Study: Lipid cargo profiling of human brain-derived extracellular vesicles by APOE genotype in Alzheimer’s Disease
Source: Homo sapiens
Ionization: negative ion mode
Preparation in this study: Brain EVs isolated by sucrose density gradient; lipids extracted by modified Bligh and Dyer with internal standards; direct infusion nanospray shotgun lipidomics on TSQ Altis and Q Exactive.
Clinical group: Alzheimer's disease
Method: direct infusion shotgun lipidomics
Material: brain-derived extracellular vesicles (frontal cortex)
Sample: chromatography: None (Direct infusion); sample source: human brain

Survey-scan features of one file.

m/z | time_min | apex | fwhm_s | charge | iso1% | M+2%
608.953 | 0.51 | 8.1e4 | 7 | - | - | -
958.921 | 0.52 | 1.2e5 | 18 | - | - | -
892.535 | 0.52 | 1.2e5 | 17 | - | - | -
954.928 | 0.52 | 1.2e5 | 28 | - | - | -
863.640 | 0.52 | 1.2e5 | 17 | - | - | -
701.532 | 0.52 | 1.1e5 | 32 | - | - | -
603.477 | 0.52 | 1.1e5 | 17 | - | - | -
626.529 | 0.52 | 1.1e5 | 16 | - | - | -
556.317 | 0.52 | 1.1e5 | 22 | - | - | -
853.579 | 0.52 | 1.0e5 | 16 | - | - | -
835.569 | 0.52 | 9.6e4 | 5 | - | - | -
742.497 | 0.52 | 9.3e4 | 32 | - | - | -
589.498 | 0.52 | 9.2e4 | 7 | - | - | -
804.540 | 0.52 | 9.1e4 | 21 | - | - | -
859.934 | 0.52 | 8.9e4 | 28 | - | - | -
586.961 | 0.52 | 8.6e4 | 35 | - | - | -
724.949 | 0.52 | 8.5e4 | 5 | - | - | -
949.530 | 0.52 | 8.5e4 | 16 | - | - | -
870.929 | 0.52 | 8.3e4 | 24 | - | - | -
670.944 | 0.52 | 8.0e4 | 32 | - | - | -
874.609 | 0.52 | 7.6e4 | 9 | - | - | -
888.937 | 0.52 | 7.5e4 | 13 | - | - | -
631.508 | 0.52 | 7.4e4 | 12 | - | - | -
881.521 | 0.52 | 7.3e4 | 5 | - | - | -
818.583 | 0.52 | 7.1e4 | 7 | - | - | -
858.548 | 0.52 | 6.9e4 | 16 | - | - | -
860.534 | 0.52 | 5.8e4 | 5 | - | - | -
878.668 | 0.52 | 5.8e4 | 3 | - | - | -
817.935 | 0.53 | 1.2e5 | 30 | - | - | -
908.925 | 0.53 | 1.2e5 | 22 | - | - | -
804.939 | 0.53 | 1.0e5 | 20 | - | - | -
686.954 | 0.53 | 8.3e4 | 3 | - | - | -
841.934 | 0.53 | 5.7e4 | 3 | - | - | -
806.548 | 0.54 | 1.1e5 | 12 | - | - | -
769.571 | 0.54 | 1.0e5 | 12 | - | - | -
844.535 | 0.54 | 9.0e4 | 22 | - | - | -
850.524 | 0.54 | 8.8e4 | 22 | - | - | -
790.940 | 0.54 | 8.7e4 | 4 | - | - | -
914.586 | 0.54 | 8.5e4 | 21 | - | - | -
883.927 | 0.54 | 7.5e4 | 7 | - | - | -
991.919 | 0.54 | 7.5e4 | 8 | - | - | -
823.628 | 0.54 | 6.6e4 | 5 | - | - | -
578.275 | 0.54 | 6.5e4 | 8 | - | - | -
736.952 | 0.54 | 6.1e4 | 5 | - | - | -
686.604 | 0.54 | 6.1e4 | 6 | - | - | -
650.943 | 0.54 | 6.0e4 | 5 | - | - | -
658.573 | 0.54 | 5.7e4 | 12 | - | - | -
736.506 | 0.55 | 1.2e5 | 17 | - | - | -
809.517 | 0.55 | 1.2e5 | 32 | - | - | -
821.536 | 0.55 | 1.1e5 | 17 | - | - | -
820.934 | 0.55 | 1.1e5 | 32 | - | - | -
877.674 | 0.55 | 1.1e5 | 11 | - | - | -
823.532 | 0.55 | 1.1e5 | 17 | - | - | -
900.927 | 0.55 | 1.1e5 | 15 | - | - | -
798.530 | 0.55 | 1.0e5 | 9 | - | - | -
688.950 | 0.55 | 1.0e5 | 32 | - | - | -
840.533 | 0.55 | 9.9e4 | 33 | - | - | -
804.518 | 0.55 | 9.9e4 | 16 | - | - | -
658.951 | 0.55 | 9.7e4 | 16 | - | - | -
627.476 | 0.55 | 9.4e4 | 31 | - | - | -
778.541 | 0.55 | 9.2e4 | 5 | - | - | -
850.930 | 0.55 | 8.9e4 | 31 | - | - | -
744.520 | 0.55 | 8.6e4 | 16 | - | - | -
736.487 | 0.55 | 8.5e4 | 24 | 2 | 99 | -
752.560 | 0.55 | 8.2e4 | 33 | - | - | -
781.521 | 0.55 | 8.1e4 | 20 | - | - | -
781.538 | 0.55 | 7.9e4 | 21 | - | - | -
819.519 | 0.55 | 7.1e4 | 7 | - | - | -
854.502 | 0.55 | 6.7e4 | 5 | - | - | -
641.948 | 0.55 | 6.5e4 | 4 | - | - | -
878.522 | 0.55 | 6.1e4 | 10 | - | - | -
833.554 | 0.56 | 1.2e5 | 33 | - | - | -
782.532 | 0.56 | 1.2e5 | 17 | - | - | -
704.945 | 0.56 | 1.2e5 | 33 | - | - | -
771.518 | 0.56 | 1.2e5 | 17 | - | - | -
818.532 | 0.56 | 1.2e5 | 12 | - | - | -
872.676 | 0.56 | 1.1e5 | 15 | - | - | -
867.596 | 0.56 | 1.1e5 | 12 | - | - | -
887.612 | 0.56 | 1.0e5 | 32 | - | - | -
575.958 | 0.56 | 1.0e5 | 34 | - | - | -
850.636 | 0.56 | 9.3e4 | 11 | - | - | -
828.505 | 0.56 | 8.5e4 | 22 | - | - | -
904.931 | 0.56 | 8.5e4 | 16 | - | - | -
842.548 | 0.56 | 8.4e4 | 6 | - | - | -
803.526 | 0.56 | 8.2e4 | 17 | - | - | -
890.933 | 0.56 | 7.6e4 | 4 | - | - | -
916.521 | 0.56 | 7.5e4 | 6 | - | - | -
941.923 | 0.56 | 6.7e4 | 26 | - | - | -
784.938 | 0.56 | 6.7e4 | 2 | - | - | -
772.536 | 0.56 | 6.6e4 | 6 | - | - | -
752.501 | 0.57 | 1.3e5 | 32 | - | - | -
643.448 | 0.57 | 1.2e5 | 16 | - | - | -
826.490 | 0.57 | 1.2e5 | 21 | - | - | -
737.495 | 0.57 | 1.2e5 | 13 | - | - | -
726.946 | 0.57 | 1.1e5 | 19 | - | - | -
858.928 | 0.57 | 1.1e5 | 19 | - | - | -
651.950 | 0.57 | 1.0e5 | 23 | - | - | -
739.005 | 0.57 | 1.0e5 | 24 | - | - | -
660.449 | 0.57 | 1.0e5 | 30 | - | - | -
900.625 | 0.57 | 1.0e5 | 21 | 1 | 71 | -
690.946 | 0.57 | 9.6e4 | 31 | - | - | -
880.498 | 0.57 | 9.4e4 | 31 | - | - | -
659.539 | 0.57 | 8.9e4 | 17 | - | - | -
886.511 | 0.57 | 8.5e4 | 12 | - | - | -
770.937 | 0.57 | 8.2e4 | 34 | - | - | -
877.629 | 0.57 | 8.2e4 | 10 | - | - | -
640.949 | 0.57 | 7.7e4 | 12 | - | - | -
754.517 | 0.57 | 7.6e4 | 15 | - | - | -
807.503 | 0.57 | 6.5e4 | 12 | - | - | -
986.918 | 0.57 | 6.1e4 | 8 | - | - | -
720.940 | 0.57 | 1.2e5 | 30 | - | - | -
799.531 | 0.57 | 9.1e4 | 20 | - | - | -
754.538 | 0.57 | 7.6e4 | 19 | - | - | -
827.520 | 0.57 | 7.1e4 | 4 | - | - | -
618.967 | 0.57 | 6.8e4 | 9 | - | - | -
915.644 | 0.57 | 6.6e4 | 10 | - | - | -
901.547 | 0.58 | 1.1e5 | 28 | - | - | -
843.596 | 0.58 | 9.7e4 | 32 | - | - | -
636.352 | 0.58 | 9.3e4 | 31 | - | - | -
793.439 | 0.58 | 8.8e4 | 13 | - | - | -
769.519 | 0.58 | 8.8e4 | 10 | - | - | -
756.519 | 0.58 | 6.8e4 | 3 | - | - | -
876.431 | 0.58 | 5.9e4 | 4 | - | - | -
800.933 | 0.59 | 1.3e5 | 24 | - | - | -
580.326 | 0.59 | 1.2e5 | 21 | - | - | -
882.514 | 0.59 | 1.1e5 | 11 | - | - | -
780.569 | 0.59 | 1.1e5 | 20 | - | - | -
807.554 | 0.59 | 1.0e5 | 17 | - | - | -
694.475 | 0.59 | 9.9e4 | 17 | - | - | -
575.482 | 0.59 | 9.5e4 | 17 | - | - | -
700.501 | 0.59 | 9.3e4 | 32 | - | - | -
788.944 | 0.59 | 8.7e4 | 23 | - | - | -
973.785 | 0.59 | 8.6e4 | 10 | - | - | -
858.624 | 0.59 | 7.6e4 | 16 | - | - | -
741.943 | 0.59 | 7.2e4 | 9 | - | - | -
949.566 | 0.59 | 5.5e4 | 5 | - | - | -
837.584 | 0.60 | 1.2e5 | 16 | - | - | -
659.551 | 0.60 | 1.1e5 | 31 | - | - | -
693.445 | 0.60 | 1.1e5 | 28 | - | - | -
932.524 | 0.60 | 1.1e5 | 33 | - | - | -
844.609 | 0.60 | 1.0e5 | 26 | - | - | -
867.932 | 0.60 | 8.7e4 | 18 | - | - | -
748.501 | 0.60 | 8.3e4 | 5 | - | - | -
708.942 | 0.60 | 7.9e4 | 8 | - | - | -
784.511 | 0.60 | 7.4e4 | 20 | - | - | -
870.515 | 0.60 | 6.3e4 | 12 | - | - | -
564.331 | 0.61 | 8.5e4 | 8 | - | - | -
644.960 | 0.61 | 6.9e4 | 8 | - | - | -
630.961 | 0.61 | 6.5e4 | 20 | - | - | -
835.569 | 0.63 | 7.7e4 | 12 | - | - | -
635.450 | 0.64 | 6.4e4 | 8 | - | - | -
917.541 | 0.65 | 1.0e5 | 36 | - | - | -
560.455 | 0.65 | 9.3e4 | 14 | - | - | -
790.940 | 0.65 | 9.2e4 | 22 | - | - | -
930.635 | 0.65 | 8.5e4 | 26 | - | - | -
935.670 | 0.65 | 6.4e4 | 5 | - | - | -
868.952 | 0.65 | 6.4e4 | 4 | - | - | -
841.933 | 0.65 | 6.2e4 | 7 | - | - | -
594.341 | 0.65 | 6.1e4 | 8 | - | - | -
874.609 | 0.65 | 5.8e4 | 4 | - | - | -
872.842 | 0.65 | 5.4e4 | 5 | - | - | -
809.938 | 0.66 | 1.2e5 | 31 | - | - | -
700.939 | 0.66 | 1.2e5 | 15 | - | - | -
750.936 | 0.66 | 1.1e5 | 28 | - | - | -
593.451 | 0.66 | 9.7e4 | 12 | - | - | -
699.479 | 0.66 | 6.8e4 | 10 | - | - | -
890.934 | 0.66 | 6.4e4 | 15 | - | - | -
835.647 | 0.66 | 5.9e4 | 8 | - | - | -
578.275 | 0.66 | 5.7e4 | 3 | - | - | -
861.663 | 0.67 | 1.2e5 | 21 | - | - | -
610.451 | 0.67 | 1.1e5 | 17 | - | - | -
746.514 | 0.67 | 1.0e5 | 33 | - | - | -
608.953 | 0.67 | 9.0e4 | 24 | - | - | -
794.568 | 0.67 | 9.0e4 | 20 | - | - | -
819.616 | 0.67 | 8.0e4 | 31 | - | - | -
833.931 | 0.67 | 7.2e4 | 26 | - | - | -
909.931 | 0.67 | 7.1e4 | 8 | - | - | -
769.503 | 0.67 | 7.0e4 | 6 | - | - | -
840.937 | 0.67 | 6.7e4 | 7 | - | - | -
686.954 | 0.67 | 6.4e4 | 13 | - | - | -
715.004 | 0.67 | 6.3e4 | 10 | - | - | -
685.447 | 0.67 | 6.3e4 | 5 | - | - | -
568.970 | 0.67 | 6.2e4 | 7 | - | - | -
838.941 | 0.67 | 6.2e4 | 7 | - | - | -
686.604 | 0.67 | 6.1e4 | 8 | - | - | -
656.511 | 0.67 | 6.0e4 | 8 | - | - | -
938.935 | 0.67 | 5.9e4 | 9 | - | - | -
676.948 | 0.68 | 1.1e5 | 32 | - | - | -
680.957 | 0.68 | 7.8e4 | 20 | - | - | -
818.490 | 0.68 | 6.9e4 | 8 | - | - | -
592.362 | 0.68 | 6.0e4 | 3 | - | - | -
859.532 | 0.69 | 1.1e5 | 6 | - | - | -
865.575 | 0.69 | 8.0e4 | 27 | - | - | -
844.948 | 0.69 | 7.9e4 | 9 | - | - | -
631.544 | 0.69 | 7.9e4 | 21 | - | - | -
902.547 | 0.69 | 7.4e4 | 16 | - | - | -
891.930 | 0.69 | 7.2e4 | 3 | - | - | -
909.638 | 0.69 | 6.7e4 | 3 | - | - | -
736.951 | 0.69 | 6.7e4 | 13 | - | - | -
743.488 | 0.69 | 6.5e4 | 5 | - | - | -
675.271 | 0.69 | 5.5e4 | 5 | - | - | -
900.526 | 0.71 | 5.6e4 | 5 | - | - | -
551.956 | 0.72 | 1.0e5 | 24 | - | - | -
575.947 | 0.72 | 6.8e4 | 10 | - | - | -
888.938 | 0.72 | 5.8e4 | 5 | - | - | -
670.960 | 0.72 | 4.8e4 | 5 | - | - | -
768.958 | 0.72 | 4.6e4 | 4 | - | - | -
769.519 | 0.73 | 6.4e4 | 9 | - | - | -
643.555 | 0.73 | 6.3e4 | 20 | - | - | -
636.957 | 0.73 | 6.3e4 | 7 | - | - | -
655.564 | 0.73 | 6.2e4 | 5 | - | - | -
701.947 | 0.73 | 5.7e4 | 3 | - | - | -
756.518 | 0.73 | 4.4e4 | 2 | - | - | -
828.563 | 0.74 | 5.1e4 | 3 | - | - | -
748.501 | 0.76 | 7.3e4 | 5 | - | - | -
842.549 | 0.76 | 7.2e4 | 43 | - | - | -
681.579 | 0.76 | 6.6e4 | 8 | - | - | -
866.519 | 0.76 | 6.3e4 | 6 | - | - | -
670.592 | 0.76 | 5.7e4 | 5 | - | - | -
601.460 | 0.76 | 4.6e4 | 5 | - | - | -
738.504 | 0.77 | 1.2e5 | 22 | - | - | -
570.949 | 0.78 | 4.6e4 | 3 | - | - | -
578.275 | 0.81 | 6.6e4 | 15 | - | - | -
570.966 | 0.81 | 6.1e4 | 4 | - | - | -
926.428 | 0.81 | 5.5e4 | 5 | - | - | -
883.928 | 0.81 | 4.9e4 | 4 | - | - | -
659.520 | 0.83 | 6.2e4 | 14 | - | - | -
778.540 | 0.83 | 5.6e4 | 7 | - | - | -
625.944 | 0.84 | 1.3e5 | 9 | - | - | -
822.634 | 0.84 | 1.2e5 | 11 | - | - | -
784.939 | 0.84 | 7.2e4 | 8 | - | - | -
758.936 | 0.84 | 7.1e4 | 13 | - | - | -
870.515 | 0.84 | 6.5e4 | 4 | - | - | -
990.926 | 0.84 | 5.9e4 | 13 | - | - | -
594.342 | 0.84 | 5.5e4 | 6 | - | - | -
644.961 | 0.84 | 5.4e4 | 7 | - | - | -
743.488 | 0.84 | 5.3e4 | 4 | - | - | -
902.936 | 0.84 | 5.2e4 | 5 | - | - | -
559.287 | 0.84 | 4.5e4 | 4 | - | - | -
826.517 | 0.85 | 1.3e5 | 32 | - | - | -
658.527 | 0.85 | 1.2e5 | 8 | - | - | -
728.012 | 0.85 | 1.1e5 | 35 | - | - | -
649.401 | 0.85 | 1.1e5 | 27 | 2 | 60 | -
640.949 | 0.85 | 1.1e5 | 7 | - | - | -
859.664 | 0.85 | 1.0e5 | 10 | - | - | -
657.579 | 0.85 | 9.5e4 | 26 | - | - | -
787.570 | 0.85 | 9.3e4 | 4 | - | - | -
881.520 | 0.85 | 7.9e4 | 20 | - | - | -
807.503 | 0.85 | 7.6e4 | 10 | - | - | -
754.517 | 0.85 | 7.6e4 | 15 | - | - | -
874.609 | 0.85 | 7.4e4 | 9 | - | - | -
784.512 | 0.85 | 7.2e4 | 18 | - | - | -
796.600 | 0.85 | 7.1e4 | 13 | - | - | -
577.456 | 0.85 | 7.1e4 | 5 | - | - | -
835.647 | 0.85 | 6.9e4 | 4 | - | - | -
911.566 | 0.85 | 6.8e4 | 3 | - | - | -
691.946 | 0.85 | 6.8e4 | 6 | - | - | -
748.501 | 0.85 | 6.2e4 | 4 | - | - | -
949.566 | 0.85 | 6.2e4 | 5 | - | - | -
699.479 | 0.85 | 6.0e4 | 6 | 2 | 81 | -
858.624 | 0.85 | 5.9e4 | 22 | - | - | -
854.502 | 0.85 | 5.9e4 | 6 | - | - | -
892.646 | 0.85 | 5.8e4 | 14 | - | - | -
826.556 | 0.85 | 5.7e4 | 8 | - | - | -
686.604 | 0.85 | 5.4e4 | 6 | - | - | -
840.937 | 0.85 | 5.0e4 | 6 | - | - | -
597.430 | 0.85 | 5.0e4 | 4 | - | - | -
851.659 | 0.85 | 1.1e5 | 20 | - | - | -
804.540 | 0.85 | 9.0e4 | 9 | - | - | -
776.437 | 0.85 | 8.6e4 | 9 | - | - | -
798.530 | 0.85 | 8.5e4 | 20 | 1 | 69 | -
650.943 | 0.85 | 8.5e4 | 14 | - | - | -
900.928 | 0.85 | 7.6e4 | 10 | - | - | -
560.455 | 0.85 | 7.3e4 | 15 | - | - | -
710.951 | 0.85 | 7.2e4 | 5 | - | - | -
862.609 | 0.85 | 6.6e4 | 11 | - | - | -
916.522 | 0.85 | 6.3e4 | 3 | - | - | -
973.785 | 0.85 | 5.9e4 | 8 | - | - | -
670.960 | 0.85 | 5.1e4 | 3 | - | - | -
567.950 | 0.86 | 1.2e5 | 19 | - | - | -
838.941 | 0.87 | 6.9e4 | 8 | - | - | -
818.489 | 0.87 | 5.8e4 | 16 | - | - | -
575.947 | 0.88 | 6.2e4 | 13 | - | - | -
850.636 | 0.89 | 6.6e4 | 5 | - | - | -
726.441 | 0.89 | 6.2e4 | 6 | - | - | -
739.004 | 0.91 | 7.4e4 | 6 | 2 | 122 | -
765.553 | 0.91 | 6.4e4 | 3 | - | - | -
828.505 | 0.91 | 6.2e4 | 6 | - | - | -
622.373 | 0.91 | 5.1e4 | 4 | - | - | -
886.510 | 0.91 | 4.9e4 | 9 | - | - | -
570.966 | 0.91 | 4.8e4 | 5 | - | - | -
808.931 | 0.92 | 1.0e5 | 15 | - | - | -
748.501 | 0.92 | 6.5e4 | 6 | - | - | -
874.609 | 0.92 | 6.5e4 | 11 | - | - | -
835.569 | 0.92 | 6.4e4 | 6 | - | - | -
621.444 | 0.92 | 6.3e4 | 8 | - | - | -
735.520 | 0.92 | 6.2e4 | 11 | - | - | -
618.967 | 0.92 | 5.6e4 | 25 | - | - | -
836.620 | 0.92 | 5.0e4 | 5 | - | - | -
574.957 | 0.92 | 1.3e5 | 31 | - | - | -
786.567 | 0.92 | 1.3e5 | 32 | 1 | 43 | -
823.628 | 0.92 | 8.1e4 | 9 | - | - | -
694.957 | 0.92 | 8.1e4 | 39 | - | - | -
596.357 | 0.92 | 7.8e4 | 26 | - | - | -
986.919 | 0.92 | 6.6e4 | 7 | - | - | -
736.989 | 0.92 | 6.5e4 | 17 | - | - | -
891.930 | 0.92 | 6.4e4 | 3 | - | - | -
644.960 | 0.92 | 5.8e4 | 18 | - | - | -
808.512 | 0.93 | 6.6e4 | 5 | - | - | -
763.526 | 0.93 | 6.0e4 | 7 | - | - | -
769.519 | 0.93 | 5.9e4 | 3 | - | - | -
904.951 | 0.93 | 5.2e4 | 6 | - | - | -
859.533 | 0.94 | 9.3e4 | 7 | - | - | -
611.096 | 0.94 | 7.4e4 | 21 | - | - | -
769.503 | 0.94 | 6.6e4 | 9 | - | - | -
894.626 | 0.95 | 9.0e4 | 10 | - | - | -
857.541 | 0.98 | 1.3e5 | 2 | - | - | -
779.521 | 0.98 | 7.7e4 | 4 | - | - | -
765.527 | 0.98 | 7.0e4 | 4 | - | - | -
841.935 | 0.98 | 6.8e4 | 2 | - | - | -
850.636 | 0.98 | 5.7e4 | 3 | - | - | -
819.553 | 0.99 | 5.5e4 | 3 | - | - | -
568.970 | 0.99 | 3.8e4 | 3 | - | - | -
798.563 | 1.01 | 6.0e4 | 6 | - | - | -
926.428 | 1.01 | 5.6e4 | 6 | - | - | -
622.373 | 1.01 | 4.2e4 | 5 | - | - | -
850.643 | 1.03 | 6.7e4 | 16 | - | - | -
714.500 | 1.03 | 6.5e4 | 16 | - | - | -
680.958 | 1.03 | 6.2e4 | 24 | - | - | -
867.932 | 1.03 | 5.8e4 | 10 | - | - | -
708.943 | 1.03 | 5.7e4 | 5 | - | - | -
838.941 | 1.03 | 5.2e4 | 10 | - | - | -
652.952 | 1.03 | 4.8e4 | 22 | - | - | -
736.952 | 1.05 | 5.0e4 | 14 | - | - | -
935.671 | 1.07 | 4.6e4 | 7 | - | - | -
727.509 | 1.08 | 1.3e5 | 10 | - | - | -
778.518 | 1.08 | 1.3e5 | 6 | - | - | -
713.996 | 1.08 | 1.3e5 | 16 | - | - | -
834.565 | 1.08 | 1.2e5 | 6 | - | - | -
794.568 | 1.08 | 7.8e4 | 13 | - | - | -
949.530 | 1.08 | 7.5e4 | 12 | - | - | -
589.498 | 1.08 | 6.9e4 | 6 | - | - | -
659.520 | 1.08 | 6.8e4 | 4 | - | - | -
934.943 | 1.08 | 6.7e4 | 13 | - | - | -
564.331 | 1.08 | 6.7e4 | 26 | - | - | -
631.544 | 1.08 | 6.6e4 | 24 | - | - | -
649.903 | 1.08 | 6.4e4 | 15 | - | - | -
866.520 | 1.08 | 6.4e4 | 6 | - | - | -
991.920 | 1.08 | 6.3e4 | 13 | - | - | -
892.645 | 1.08 | 6.2e4 | 9 | - | - | -
686.604 | 1.08 | 6.0e4 | 13 | - | - | -
823.628 | 1.08 | 5.6e4 | 9 | - | - | -
691.946 | 1.08 | 5.6e4 | 8 | - | - | -
570.965 | 1.08 | 5.2e4 | 6 | - | - | -
668.964 | 1.08 | 4.9e4 | 13 | - | - | -
568.970 | 1.08 | 4.8e4 | 4 | - | - | -
845.631 | 1.08 | 4.7e4 | 6 | - | - | -
685.610 | 1.09 | 1.2e5 | 9 | - | - | -
700.939 | 1.09 | 1.0e5 | 16 | 1 | 56 | -
619.918 | 1.09 | 9.2e4 | 12 | - | - | -
748.501 | 1.09 | 6.7e4 | 7 | - | - | -
900.526 | 1.09 | 6.5e4 | 5 | - | - | -
799.566 | 1.09 | 6.5e4 | 7 | - | - | -
693.445 | 1.09 | 6.5e4 | 33 | - | - | -
754.538 | 1.09 | 6.4e4 | 4 | - | - | -
850.637 | 1.09 | 6.3e4 | 4 | - | - | -
769.503 | 1.09 | 6.3e4 | 8 | - | - | -
760.551 | 1.09 | 6.0e4 | 12 | - | - | -
686.954 | 1.09 | 5.7e4 | 23 | - | - | -
799.531 | 1.09 | 5.7e4 | 6 | - | - | -
956.924 | 1.09 | 5.6e4 | 11 | - | - | -
888.938 | 1.09 | 5.6e4 | 14 | - | - | -
941.924 | 1.09 | 4.4e4 | 9 | - | - | -
765.528 | 1.10 | 6.5e4 | 14 | - | - | -
841.536 | 1.10 | 5.5e4 | 5 | - | - | -
681.579 | 1.10 | 5.1e4 | 5 | - | - | -
819.536 | 1.10 | 5.0e4 | 8 | - | - | -
656.511 | 1.11 | 5.2e4 | 13 | - | - | -
949.567 | 1.11 | 4.9e4 | 8 | - | - | -
783.934 | 1.11 | 4.5e4 | 5 | - | - | -
986.938 | 1.12 | 5.6e4 | 4 | - | - | -
723.513 | 1.12 | 4.4e4 | 3 | - | - | -
745.559 | 1.12 | 1.1e5 | 10 | - | - | -
739.005 | 1.12 | 8.5e4 | 14 | - | - | -
893.538 | 1.12 | 6.0e4 | 5 | - | - | -
796.600 | 1.12 | 5.8e4 | 5 | - | - | -
835.569 | 1.12 | 5.4e4 | 6 | - | - | -
594.341 | 1.12 | 5.4e4 | 10 | - | - | -
862.609 | 1.12 | 5.3e4 | 5 | - | - | -
592.363 | 1.13 | 6.1e4 | 6 | - | - | -
840.936 | 1.13 | 5.3e4 | 5 | - | - | -
793.438 | 1.14 | 7.4e4 | 3 | - | - | -
658.950 | 1.14 | 5.8e4 | 10 | - | - | -
784.939 | 1.14 | 5.7e4 | 17 | - | - | -
630.961 | 1.14 | 5.3e4 | 6 | - | - | -
660.449 | 1.15 | 7.2e4 | 7 | - | - | -
769.519 | 1.15 | 6.4e4 | 13 | - | - | -
733.259 | 1.15 | 6.4e4 | 13 | - | - | -
786.948 | 1.15 | 6.3e4 | 17 | - | - | -
865.576 | 1.15 | 6.2e4 | 15 | - | - | -
